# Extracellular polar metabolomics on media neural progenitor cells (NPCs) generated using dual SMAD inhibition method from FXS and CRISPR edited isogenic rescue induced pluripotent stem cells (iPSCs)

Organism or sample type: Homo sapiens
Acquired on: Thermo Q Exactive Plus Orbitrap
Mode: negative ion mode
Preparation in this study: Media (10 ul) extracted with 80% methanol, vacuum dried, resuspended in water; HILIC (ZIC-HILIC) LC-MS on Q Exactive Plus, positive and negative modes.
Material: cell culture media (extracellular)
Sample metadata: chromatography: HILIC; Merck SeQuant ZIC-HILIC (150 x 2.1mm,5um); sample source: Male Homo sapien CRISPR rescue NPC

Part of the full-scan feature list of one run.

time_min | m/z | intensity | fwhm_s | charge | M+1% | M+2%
0.13 | 139.039 | 6.6e4 | 9 | - | - | -
0.16 | 181.061 | 5.8e4 | 7 | - | - | -
0.23 | 84.044 | 7.0e4 | 7 | - | - | -
0.23 | 157.013 | 5.8e4 | 10 | - | - | -
0.25 | 115.014 | 9.1e4 | 7 | - | - | -
0.25 | 154.061 | 8.9e4 | 12 | - | - | -
0.25 | 123.066 | 7.6e4 | 17 | - | - | -
0.25 | 84.019 | 7.5e4 | 6 | - | - | -
0.25 | 141.029 | 7.1e4 | 6 | - | - | -
0.28 | 182.963 | 5.8e4 | 12 | - | - | -
0.30 | 79.956 | 1.5e5 | 104 | - | - | -
0.30 | 139.039 | 6.8e4 | 20 | - | - | -
0.30 | 187.098 | 5.9e4 | 19 | - | - | -
0.30 | 181.061 | 5.9e4 | 9 | - | - | -
0.30 | 103.002 | 5.8e4 | 16 | - | - | -
0.32 | 160.070 | 7.0e4 | 6 | - | - | -
0.32 | 164.034 | 6.9e4 | 14 | - | - | -
0.32 | 154.959 | 6.2e4 | 6 | - | - | -
0.32 | 127.003 | 6.0e4 | 12 | - | - | -
0.32 | 185.154 | 5.7e4 | 7 | - | - | -
0.35 | 145.060 | 7.1e4 | 12 | - | - | -
0.37 | 174.961 | 7.4e4 | 12 | - | - | -
0.37 | 149.082 | 7.0e4 | 9 | - | - | -
0.37 | 123.901 | 6.6e4 | 25 | - | - | -
0.40 | 190.061 | 7.9e4 | 25 | - | - | -
0.40 | 235.953 | 6.1e4 | 12 | - | - | -
0.44 | 182.046 | 1.2e5 | 118 | - | - | -
0.44 | 170.046 | 1.1e5 | 56 | - | - | -
0.44 | 115.029 | 1.1e5 | 19 | - | - | -
0.44 | 135.038 | 1.1e5 | 27 | - | - | -
0.44 | 158.054 | 1.0e5 | 9 | - | - | -
0.44 | 119.043 | 9.9e4 | 20 | - | - | -
0.44 | 218.104 | 9.7e4 | 9 | - | - | -
0.44 | 174.041 | 9.2e4 | 13 | - | - | -
0.44 | 76.987 | 9.2e4 | 6 | - | - | -
0.44 | 95.060 | 9.1e4 | 23 | - | - | -
0.44 | 124.059 | 8.1e4 | 20 | - | - | -
0.44 | 216.052 | 7.6e4 | 16 | - | - | -
0.44 | 168.041 | 7.3e4 | 6 | - | - | -
0.44 | 186.041 | 7.3e4 | 12 | - | - | -
0.44 | 83.032 | 7.1e4 | 12 | - | - | -
0.44 | 181.051 | 7.0e4 | 20 | - | - | -
0.44 | 127.039 | 6.7e4 | 27 | - | - | -
0.44 | 164.065 | 6.7e4 | 7 | - | - | -
0.44 | 238.085 | 6.6e4 | 7 | - | - | -
0.44 | 192.077 | 6.4e4 | 6 | - | - | -
0.44 | 154.050 | 6.3e4 | 14 | - | - | -
0.47 | 76.003 | 3.6e5 | 10 | - | - | -
0.47 | 100.998 | 1.3e5 | 9 | - | - | -
0.47 | 94.040 | 1.1e5 | 9 | - | - | -
0.47 | 106.048 | 8.1e4 | 12 | - | - | -
0.47 | 119.048 | 8.0e4 | 7 | - | - | -
0.47 | 146.046 | 7.9e4 | 17 | - | - | -
0.47 | 197.082 | 7.7e4 | 29 | - | - | -
0.47 | 73.016 | 7.4e4 | 13 | - | - | -
0.47 | 124.014 | 6.9e4 | 12 | - | - | -
0.47 | 139.014 | 6.9e4 | 9 | - | - | -
0.47 | 144.019 | 6.7e4 | 16 | - | - | -
0.49 | 149.082 | 8.4e4 | 14 | - | - | -
0.49 | 99.055 | 7.3e4 | 12 | - | - | -
0.49 | 187.081 | 7.2e4 | 6 | - | - | -
0.49 | 149.054 | 7.2e4 | 12 | - | - | -
0.49 | 126.030 | 7.1e4 | 16 | - | - | -
0.49 | 153.066 | 6.2e4 | 29 | - | - | -
0.52 | 168.049 | 6.3e4 | 43 | - | - | -
0.54 | 103.998 | 6.2e4 | 14 | - | - | -
0.56 | 107.037 | 1.7e5 | 6 | - | - | -
0.56 | 164.034 | 6.6e4 | 12 | - | - | -
0.56 | 179.034 | 6.0e4 | 6 | - | - | -
0.56 | 154.959 | 5.6e4 | 13 | - | - | -
0.59 | 150.041 | 1.0e5 | 113 | - | - | -
0.61 | 127.003 | 6.2e4 | 12 | - | - | -
0.64 | 212.057 | 9.5e4 | 38 | - | - | -
0.64 | 133.991 | 7.2e4 | 43 | - | - | -
0.64 | 174.041 | 6.0e4 | 7 | - | - | -
0.64 | 80.010 | 5.8e4 | 16 | - | - | -
0.66 | 216.052 | 7.4e4 | 7 | - | - | -
0.66 | 126.030 | 6.1e4 | 14 | - | - | -
0.66 | 152.082 | 5.6e4 | 7 | - | - | -
0.68 | 76.987 | 8.7e4 | 10 | - | - | -
0.68 | 83.032 | 8.2e4 | 7 | - | - | -
0.68 | 95.984 | 7.6e4 | 39 | - | - | -
0.68 | 154.050 | 5.7e4 | 7 | - | - | -
0.73 | 158.054 | 1.1e5 | 14 | - | - | -
0.73 | 121.059 | 9.5e4 | 12 | - | - | -
0.73 | 110.071 | 7.5e4 | 12 | - | - | -
0.73 | 163.050 | 6.5e4 | 10 | - | - | -
0.73 | 124.059 | 6.4e4 | 12 | - | - | -
0.73 | 114.935 | 6.4e4 | 7 | - | - | -
0.73 | 207.088 | 6.3e4 | 6 | - | - | -
0.73 | 137.054 | 5.9e4 | 12 | - | - | -
0.76 | 93.044 | 7.9e4 | 9 | - | - | -
0.76 | 160.070 | 6.2e4 | 14 | - | - | -
0.76 | 112.003 | 5.6e4 | 20 | - | - | -
0.76 | 220.083 | 5.6e4 | 16 | - | - | -
0.78 | 84.019 | 9.0e4 | 17 | - | - | -
0.78 | 123.066 | 8.2e4 | 23 | - | - | -
0.78 | 122.054 | 7.8e4 | 17 | - | - | -
0.78 | 141.029 | 7.8e4 | 9 | - | - | -
0.78 | 154.061 | 7.2e4 | 14 | - | - | -
